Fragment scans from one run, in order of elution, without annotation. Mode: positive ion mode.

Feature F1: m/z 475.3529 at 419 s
81.074 57; 93.074 53; 107.090 70; 109.104 81; 119.090 55; 123.120 69; 133.105 88; 135.120 137; 147.119 66; 149.137 62; 165.094 999; 166.097 129; 177.095 87; 189.094 70; 191.109 105; 203.110 115; 205.125 228; 231.140 90

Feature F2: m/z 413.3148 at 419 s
93.074 65; 95.089 103; 109.105 88; 119.088 98; 121.104 85; 135.121 195; 137.063 999; 138.065 117; 147.121 85; 149.064 126; 149.098 75; 161.136 62; 163.081 207; 177.093 479; 178.096 103; 189.166 110; 191.108 216; 203.182 65

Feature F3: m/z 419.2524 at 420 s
95.088 103; 109.105 103; 123.121 124; 133.104 137; 147.121 112; 151.115 126; 154.066 92; 163.114 91; 169.088 98; 181.090 109; 195.104 98; 197.083 999; 198.087 158; 219.102 116; 231.103 211; 235.099 133; 237.114 103; 251.131 91

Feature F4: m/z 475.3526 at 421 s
93.074 61; 95.088 53; 107.088 48; 109.104 86; 121.104 62; 123.120 62; 133.104 87; 135.121 98; 149.099 86; 165.094 999; 166.097 121; 177.095 81; 189.096 57; 189.130 74; 191.109 75; 203.108 125; 205.125 196; 231.141 211

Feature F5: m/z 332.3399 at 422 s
91.058 878; 92.062 45; 240.270 999; 241.274 166

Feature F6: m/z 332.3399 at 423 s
91.058 860; 92.061 71; 240.271 999; 241.274 141

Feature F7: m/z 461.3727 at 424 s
81.074 31; 95.089 33; 107.090 23; 109.104 37; 135.083 23; 145.103 24; 151.079 84; 159.119 32; 165.093 248; 166.099 27; 177.096 33; 189.093 22; 191.109 70; 203.108 44; 205.125 61; 231.140 25; 451.280 23; 459.330 999

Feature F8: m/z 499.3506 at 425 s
89.064 64; 117.093 29; 131.073 56; 133.089 110; 165.093 34; 175.141 32; 327.198 29; 415.251 52; 433.266 92; 434.266 48; 451.273 201; 452.278 45; 460.309 30; 460.805 35; 462.275 26; 496.310 174; 496.822 62; 497.326 999

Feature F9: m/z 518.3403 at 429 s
103.042 834; 117.095 966; 119.089 371; 165.094 360; 175.142 488; 199.151 309; 233.182 422; 255.161 349; 317.161 349; 391.163 309; 433.245 437; 489.327 331; 491.283 316; 515.260 309; 515.365 999; 516.264 470; 516.330 624; 516.373 323

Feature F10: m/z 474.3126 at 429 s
95.090 269; 121.106 158; 123.120 112; 131.073 284; 133.104 116; 151.078 132; 165.094 999; 166.095 146; 181.084 213; 187.154 116; 191.110 113; 201.098 171; 201.169 112; 203.108 142; 259.134 111; 438.290 360; 438.793 229; 459.341 126

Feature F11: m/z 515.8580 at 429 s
103.045 213; 108.089 314; 117.093 674; 131.075 218; 165.091 200; 173.136 216; 175.137 304; 233.177 198; 331.210 282; 353.195 211; 375.197 233; 389.253 226; 489.327 243; 491.279 221; 513.322 647; 513.352 723; 514.260 999; 514.332 228

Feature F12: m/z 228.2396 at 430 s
72.049 388; 88.080 796; 102.094 999

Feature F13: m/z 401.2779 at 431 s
95.088 29; 123.084 28; 123.119 28; 135.120 47; 147.118 25; 150.071 36; 151.078 999; 152.082 110; 163.077 24; 163.115 24; 177.093 104; 189.093 42; 191.109 383; 192.113 39; 201.169 25; 203.112 50; 205.125 134; 217.126 23

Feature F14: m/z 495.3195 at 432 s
86.098 114; 95.089 178; 98.987 225; 116.074 240; 133.106 160; 149.136 133; 155.014 999; 165.095 226; 173.022 228; 331.174 111; 389.214 110; 467.316 162; 477.300 171; 493.293 435

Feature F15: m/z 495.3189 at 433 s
98.988 378; 116.073 342; 117.094 131; 123.121 180; 143.088 120; 147.119 106; 149.096 138; 155.011 999; 157.104 142; 165.095 320; 166.097 148; 185.140 113; 223.113 127; 389.250 120; 441.339 154; 447.254 165; 467.305 129; 493.294 497

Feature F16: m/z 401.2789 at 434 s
95.089 67; 105.072 90; 121.106 135; 123.081 68; 135.120 131; 137.063 72; 147.122 106; 149.131 79; 150.069 70; 151.052 70; 151.078 999; 152.084 145; 161.136 88; 177.094 204; 191.109 493; 192.112 80; 205.123 204; 206.128 63

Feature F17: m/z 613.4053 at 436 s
103.077 220; 117.094 289; 131.073 999; 175.136 186; 177.095 105; 189.115 110; 230.120 165; 279.233 164; 327.176 142; 403.229 115; 577.376 819; 577.877 684; 578.376 285; 609.380 112; 610.405 133; 610.461 162; 611.362 201; 611.486 213

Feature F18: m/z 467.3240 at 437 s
151.079 67; 152.084 22; 193.122 23; 194.131 69; 315.233 26; 317.188 26; 317.247 999; 318.249 181; 319.251 24; 464.308 21; 465.296 149

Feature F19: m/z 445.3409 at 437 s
95.089 34; 107.088 23; 109.104 28; 123.119 34; 135.120 60; 149.135 26; 151.078 999; 152.081 116; 153.130 24; 165.093 31; 177.093 60; 189.093 39; 191.109 245; 192.111 33; 197.084 39; 203.109 31; 205.124 107; 217.125 27

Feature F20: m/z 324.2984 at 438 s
62.066 169; 67.059 245; 81.074 616; 91.057 152; 93.074 218; 95.089 999; 107.089 192; 109.105 467; 119.089 212; 121.105 217; 123.121 170; 133.104 223; 135.121 165; 147.120 186; 161.136 145; 186.224 252; 306.281 861; 307.265 277

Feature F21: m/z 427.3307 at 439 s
95.091 49; 107.088 36; 121.104 42; 123.084 38; 123.119 54; 133.104 37; 135.120 56; 151.079 999; 152.082 131; 165.093 111; 177.095 62; 191.108 236; 192.113 39; 203.181 40; 205.123 110; 219.142 39; 339.221 43; 357.231 61

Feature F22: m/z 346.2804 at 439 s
151.078 247; 179.147 999

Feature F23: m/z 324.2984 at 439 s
62.066 76; 67.059 139; 79.058 94; 81.074 350; 91.058 72; 93.074 114; 95.089 447; 107.088 72; 109.105 215; 119.088 71; 121.104 74; 123.120 105; 133.104 97; 184.209 120; 186.224 999; 187.227 78; 306.281 293; 307.266 111

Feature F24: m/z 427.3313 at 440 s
81.074 48; 95.091 54; 107.090 61; 121.103 77; 123.119 94; 133.105 101; 135.120 65; 149.138 70; 151.079 999; 152.081 114; 165.092 93; 177.095 67; 187.149 69; 189.169 47; 191.109 331; 192.110 93; 201.167 54; 205.121 105

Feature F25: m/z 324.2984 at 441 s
67.059 23; 79.059 21; 81.074 77; 91.058 25; 93.073 28; 95.089 117; 105.074 23; 109.105 58; 133.104 23; 184.208 100; 186.224 999; 187.227 60; 306.281 58

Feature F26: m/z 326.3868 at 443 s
67.059 32; 81.074 70; 93.073 37; 95.089 66; 109.105 45; 184.209 93; 186.224 999; 187.228 107; 306.280 28

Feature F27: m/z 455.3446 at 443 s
87.050 302; 93.073 256; 95.093 266; 105.073 305; 109.104 357; 115.040 610; 119.090 318; 149.136 470; 151.078 272; 161.134 558; 165.094 999; 189.093 289; 189.162 256; 363.291 308

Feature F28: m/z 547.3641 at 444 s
87.048 153; 99.084 220; 103.042 304; 104.111 384; 117.092 228; 161.084 153; 175.135 281; 184.076 999; 317.162 294; 375.197 266; 376.197 113; 433.246 141; 491.288 172; 509.341 104; 511.353 204; 518.347 259; 544.363 152; 545.371 292

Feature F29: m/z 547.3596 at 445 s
87.046 301; 99.084 144; 103.043 201; 104.110 269; 115.078 129; 117.096 326; 131.075 131; 175.135 142; 184.076 999; 236.080 153; 375.170 101; 375.205 182; 433.238 145; 491.284 149; 518.344 145; 544.369 153; 545.351 262

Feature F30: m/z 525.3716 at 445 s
87.048 174; 104.110 211; 115.077 76; 117.095 88; 131.073 73; 147.120 77; 157.127 106; 184.077 999; 185.075 118; 313.202 67; 341.307 418; 353.305 148; 447.260 76; 496.334 203; 496.834 154; 505.302 71; 510.300 74

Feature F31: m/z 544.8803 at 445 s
103.043 821; 117.094 294; 157.124 294; 236.073 294; 433.239 294; 491.284 341; 518.352 600; 542.309 310; 543.359 999

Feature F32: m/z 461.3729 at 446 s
81.074 44; 95.090 58; 109.104 55; 121.105 36; 123.120 37; 137.101 36; 149.097 71; 151.078 58; 163.115 41; 165.094 999; 166.098 122; 177.094 75; 177.129 35; 191.108 43; 205.122 107; 425.343 38; 426.345 36; 443.357 38

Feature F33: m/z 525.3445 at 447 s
104.108 282; 117.094 239; 125.003 100; 145.088 112; 147.119 107; 175.133 128; 184.077 999; 260.059 98; 331.181 133; 341.308 337; 342.315 109; 353.306 100; 389.219 112; 447.259 171; 496.329 248; 496.828 206; 505.295 147

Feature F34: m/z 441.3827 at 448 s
95.089 710; 107.089 528; 109.104 548; 119.088 497; 121.105 865; 133.104 465; 135.120 734; 147.119 554; 149.135 705; 161.135 710; 163.151 999; 175.151 672; 189.166 579; 201.166 595; 203.182 806; 215.182 507; 229.197 631; 423.364 636

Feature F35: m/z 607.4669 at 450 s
83.090 24; 117.093 22; 131.073 121; 135.121 22; 141.021 31; 163.078 22; 165.094 999; 166.098 108; 189.117 20; 293.211 100; 306.077 27; 337.237 792; 338.241 163; 339.239 21; 429.372 38; 569.359 50; 605.377 128; 605.874 84

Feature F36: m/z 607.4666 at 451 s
117.094 50; 131.073 67; 163.078 45; 165.094 800; 166.098 84; 177.130 46; 207.106 58; 233.177 37; 263.167 59; 293.212 111; 306.079 68; 337.235 999; 338.240 198; 339.240 32; 569.362 33; 604.380 45; 605.368 180; 605.874 63

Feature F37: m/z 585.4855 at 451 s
95.089 112; 131.073 169; 135.119 109; 137.134 108; 147.120 79; 177.129 80; 179.145 67; 235.210 70; 243.212 76; 253.219 106; 261.223 254; 279.234 999; 280.237 214; 297.243 244; 547.347 95; 567.464 66; 583.357 247; 583.859 129

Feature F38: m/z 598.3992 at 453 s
79.071 236; 87.048 391; 99.085 384; 103.041 351; 117.095 999; 123.048 413; 131.073 320; 137.110 325; 157.126 566; 175.134 599; 233.180 341; 338.254 202; 457.328 267; 462.267 543; 562.372 574; 569.380 289; 595.296 269; 596.296 254

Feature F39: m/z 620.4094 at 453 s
87.050 152; 99.086 139; 103.043 274; 117.094 667; 157.121 278; 165.093 176; 175.135 548; 233.176 224; 313.203 203; 321.245 160; 347.169 256; 405.209 254; 475.991 210; 477.989 428; 521.291 154; 540.005 999; 558.018 369; 617.438 137

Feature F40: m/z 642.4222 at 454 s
99.086 321; 103.041 252; 115.078 359; 117.094 999; 131.076 496; 157.124 496; 165.092 237; 166.098 268; 175.136 685; 233.181 510; 255.158 395; 333.152 278; 391.194 220; 469.363 405; 542.252 216; 613.395 417; 613.901 484; 623.365 266

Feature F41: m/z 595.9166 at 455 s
99.082 229; 103.042 618; 117.094 999; 123.047 356; 157.125 230; 175.135 810; 233.179 462; 303.143 227; 337.254 266; 361.184 363; 389.248 233; 419.223 340; 462.266 524; 477.272 327; 535.308 252; 569.374 426; 569.881 249; 593.353 351

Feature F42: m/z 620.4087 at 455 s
99.083 126; 103.042 227; 117.095 320; 165.094 999; 175.135 245; 313.195 103; 322.274 105; 347.166 115; 405.210 112; 415.975 103; 455.983 104; 463.248 121; 475.998 179; 477.991 199; 540.004 507; 558.018 240; 591.396 225; 617.434 211

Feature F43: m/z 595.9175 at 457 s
87.049 431; 103.041 421; 117.095 999; 157.126 328; 175.136 677; 307.225 398; 311.223 475; 337.253 532; 419.226 452; 419.351 444; 462.264 774; 463.274 379; 562.366 323; 569.381 325; 569.880 320; 592.396 405; 593.349 491; 593.405 398

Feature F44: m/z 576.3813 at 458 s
95.090 254; 99.085 248; 103.042 232; 108.090 268; 117.095 999; 157.126 241; 161.134 229; 175.136 502; 226.088 250; 233.176 252; 276.068 790; 375.200 229; 433.241 306; 491.287 379; 505.336 245; 547.367 420; 547.875 250; 549.318 288

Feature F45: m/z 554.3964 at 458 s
99.088 564; 103.043 615; 108.090 600; 117.093 815; 131.074 333; 175.135 999; 313.275 337; 419.267 337; 447.258 639; 517.288 435; 518.349 545; 525.357 839; 525.860 897; 526.351 302

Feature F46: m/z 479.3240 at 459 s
133.103 74; 135.121 104; 149.099 164; 163.152 100; 165.092 467; 166.093 102; 175.150 73; 179.076 81; 187.038 169; 191.110 115; 231.136 91; 297.076 82; 315.228 94; 327.192 265; 328.197 81; 395.256 999; 396.262 504; 461.298 152

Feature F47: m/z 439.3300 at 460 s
107.089 134; 109.104 126; 119.088 106; 121.104 166; 123.047 109; 133.104 111; 135.120 230; 145.104 93; 147.120 225; 149.099 92; 161.135 106; 165.094 999; 166.098 123; 177.094 182; 187.149 107; 191.110 103; 203.183 218; 205.125 289

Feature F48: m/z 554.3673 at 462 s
81.073 320; 87.048 247; 117.059 256; 117.095 351; 131.071 346; 133.091 511; 175.135 311; 313.202 241; 331.171 247; 331.209 250; 389.221 366; 447.260 590; 525.355 999; 525.856 485; 526.853 241

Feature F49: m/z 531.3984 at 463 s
87.048 519; 99.086 314; 496.334 999; 496.833 449; 529.347 536

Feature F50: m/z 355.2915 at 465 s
123.121 999

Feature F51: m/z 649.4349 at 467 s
87.048 217; 103.042 289; 117.094 999; 157.123 452; 175.135 690; 186.129 196; 326.307 336; 347.172 270; 405.212 211; 463.252 204; 471.381 260; 521.292 235; 620.409 203; 637.378 363; 646.441 213; 646.476 257; 647.339 264; 647.442 284

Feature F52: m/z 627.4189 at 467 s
87.049 418; 99.084 282; 103.042 282; 108.090 233; 115.079 174; 117.094 999; 137.113 172; 157.125 500; 175.136 679; 233.178 366; 313.202 216; 361.185 202; 419.223 305; 477.267 272; 535.311 248; 593.355 261; 598.402 302; 598.903 374

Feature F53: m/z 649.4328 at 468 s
87.049 398; 103.042 671; 117.094 932; 131.072 255; 175.135 651; 186.127 259; 233.177 453; 347.166 248; 405.208 315; 463.253 385; 471.383 999; 472.384 437; 521.290 416; 579.329 342; 620.923 350; 646.466 379; 647.414 425; 647.450 466

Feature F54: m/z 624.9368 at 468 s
87.049 28; 108.089 34; 117.094 80; 157.125 36; 175.135 49; 233.178 29; 361.182 22; 415.973 25; 419.227 22; 455.988 29; 475.990 29; 477.994 39; 540.008 100; 541.007 21; 558.013 29; 598.902 23; 622.028 999; 623.031 179

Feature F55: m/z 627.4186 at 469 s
87.048 331; 99.084 257; 103.044 216; 115.079 218; 117.094 999; 157.107 203; 175.135 409; 303.142 212; 313.202 194; 361.190 225; 389.251 245; 419.231 263; 477.267 356; 535.310 351; 593.354 351; 598.405 299; 598.901 363; 624.031 208

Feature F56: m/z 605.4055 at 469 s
87.048 79; 99.084 35; 108.089 43; 117.094 90; 157.125 42; 165.094 999; 166.097 104; 175.136 91; 233.179 41; 389.252 31; 431.391 75; 433.240 51; 491.281 33; 549.326 34; 576.391 56; 576.889 34; 577.388 31; 603.380 40

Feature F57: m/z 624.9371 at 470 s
117.094 44; 175.138 23; 475.997 22; 477.990 41; 540.005 109; 541.007 20; 558.020 31; 621.418 37; 622.030 999; 623.031 173

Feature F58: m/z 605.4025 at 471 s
87.048 97; 95.090 68; 99.084 113; 103.043 102; 117.094 222; 157.111 70; 165.093 999; 166.096 97; 175.136 141; 233.178 101; 389.248 77; 431.393 102; 433.241 73; 491.282 70; 549.319 82; 576.382 168; 576.889 83; 603.413 103

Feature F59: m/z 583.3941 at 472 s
87.046 335; 108.090 237; 117.095 558; 118.096 195; 145.087 274; 157.126 311; 175.136 237; 186.124 195; 233.175 224; 332.220 200; 339.292 400; 389.215 249; 447.261 205; 505.291 195; 554.372 999; 554.877 530; 563.346 345; 581.430 217

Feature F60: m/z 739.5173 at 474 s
86.101 659; 116.074 517; 117.094 66; 120.084 616; 175.136 96; 233.167 221; 261.162 163; 263.141 999; 264.146 162; 346.276 203; 364.287 172; 459.360 991; 460.362 296; 477.369 194; 478.372 63; 624.440 74; 737.487 428; 737.990 391

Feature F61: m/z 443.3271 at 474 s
109.104 77; 123.082 57; 123.119 50; 149.099 53; 151.078 999; 152.082 98; 159.121 64; 161.136 73; 165.094 135; 177.095 87; 189.092 56; 190.097 43; 191.109 465; 192.111 70; 203.111 52; 205.125 259; 206.130 77; 443.327 78

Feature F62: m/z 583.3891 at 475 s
115.079 212; 117.059 239; 117.095 700; 145.090 578; 161.136 233; 175.135 654; 233.177 263; 331.207 258; 339.292 415; 389.213 407; 389.246 328; 447.256 472; 505.297 429; 554.374 999; 554.876 535; 555.375 301; 563.335 331

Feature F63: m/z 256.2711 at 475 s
74.064 201; 83.088 112; 86.063 72; 88.080 999; 95.090 65; 97.104 55; 102.095 926; 111.083 63; 116.111 358; 130.125 192; 144.142 88; 158.157 111; 172.172 166; 186.189 105; 200.205 159; 214.218 54

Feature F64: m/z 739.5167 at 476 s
86.100 213; 108.089 54; 115.078 46; 116.074 174; 117.094 131; 120.083 196; 133.087 47; 175.136 93; 233.168 101; 261.163 53; 263.141 319; 346.278 74; 364.285 72; 459.358 261; 460.360 104; 477.371 65; 737.487 999; 737.988 825

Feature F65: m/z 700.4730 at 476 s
87.048 287; 99.084 298; 103.042 339; 108.089 312; 115.078 280; 117.094 999; 131.072 141; 133.089 257; 157.127 255; 175.136 555; 186.126 195; 233.177 304; 291.219 161; 313.203 138; 389.245 199; 566.327 169; 623.373 172; 671.450 157

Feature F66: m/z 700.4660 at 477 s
87.048 273; 99.085 358; 103.041 192; 108.089 440; 115.079 255; 117.094 999; 157.105 188; 175.136 700; 186.128 317; 233.180 252; 333.155 222; 389.249 159; 391.196 171; 449.238 178; 565.321 194; 623.362 243; 671.450 351; 681.406 286

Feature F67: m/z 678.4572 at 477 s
81.035 164; 87.047 424; 99.084 236; 103.043 349; 108.090 607; 115.078 230; 117.094 999; 147.072 177; 157.108 171; 157.127 529; 175.136 739; 233.177 349; 405.207 231; 429.290 177; 579.332 171; 637.370 190; 649.435 245; 675.456 190

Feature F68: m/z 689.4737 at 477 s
99.084 383; 103.044 420; 117.094 999; 157.128 248; 158.079 275; 175.136 800; 233.177 364; 235.119 237; 333.152 285; 391.194 423; 449.239 396; 507.279 358; 565.319 430; 623.372 313; 681.406 388; 682.407 294; 686.433 240; 686.931 399

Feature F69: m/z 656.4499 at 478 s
87.049 485; 99.085 306; 108.088 396; 115.079 207; 117.094 957; 118.097 240; 131.072 243; 137.109 207; 157.124 521; 175.136 999; 233.177 330; 331.208 200; 361.186 218; 371.244 204; 419.224 216; 627.419 318; 627.922 279; 653.399 254

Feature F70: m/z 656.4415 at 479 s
87.048 521; 99.084 284; 103.042 387; 108.090 500; 115.080 234; 117.094 999; 157.106 215; 157.126 491; 175.135 642; 233.178 343; 303.142 203; 313.199 188; 361.183 302; 389.253 175; 419.226 226; 535.309 178; 627.424 405; 627.923 244

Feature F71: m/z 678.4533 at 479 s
87.048 589; 103.044 442; 108.090 455; 117.094 999; 157.125 486; 175.136 984; 186.126 255; 233.176 383; 313.200 301; 389.248 399; 405.215 303; 463.251 254; 505.342 243; 521.297 285; 579.329 305; 637.371 224; 649.426 342; 649.942 315

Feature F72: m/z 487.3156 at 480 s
95.089 51; 107.089 77; 109.106 86; 121.105 48; 123.120 67; 135.119 47; 151.113 73; 181.089 55; 191.073 56; 197.083 999; 198.087 120; 219.105 44; 221.122 44; 223.095 45; 231.105 106; 235.098 64; 237.113 78; 263.133 58

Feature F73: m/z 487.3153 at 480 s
95.088 51; 123.119 87; 135.120 114; 147.121 44; 151.079 54; 181.089 74; 195.104 71; 197.083 999; 198.088 123; 219.103 63; 222.091 42; 231.104 68; 233.121 50; 235.100 69; 237.114 80; 484.357 49; 485.355 54; 487.316 75

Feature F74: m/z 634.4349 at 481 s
87.047 352; 99.084 370; 103.042 249; 108.089 595; 115.077 201; 117.094 999; 137.108 300; 157.126 595; 161.086 189; 175.136 621; 233.174 429; 375.202 477; 433.236 259; 491.281 268; 549.321 292; 605.411 329; 631.417 224; 631.452 344

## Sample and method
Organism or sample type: Mus musculus
Mass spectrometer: impact
Method: LC-MS C18 positive ESI, maXis Impact
Latitude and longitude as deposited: 32.84 N, 117.26 W
Treatment: Trypanosoma cruzi infection (CL+Luc)
Health: Chagas disease (infected)
Extract: 50% methanol
Infection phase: post
Time: day 3 post-infection
Material: feces
Keywords: Chagas, fecal, Trypanosoma cruzi
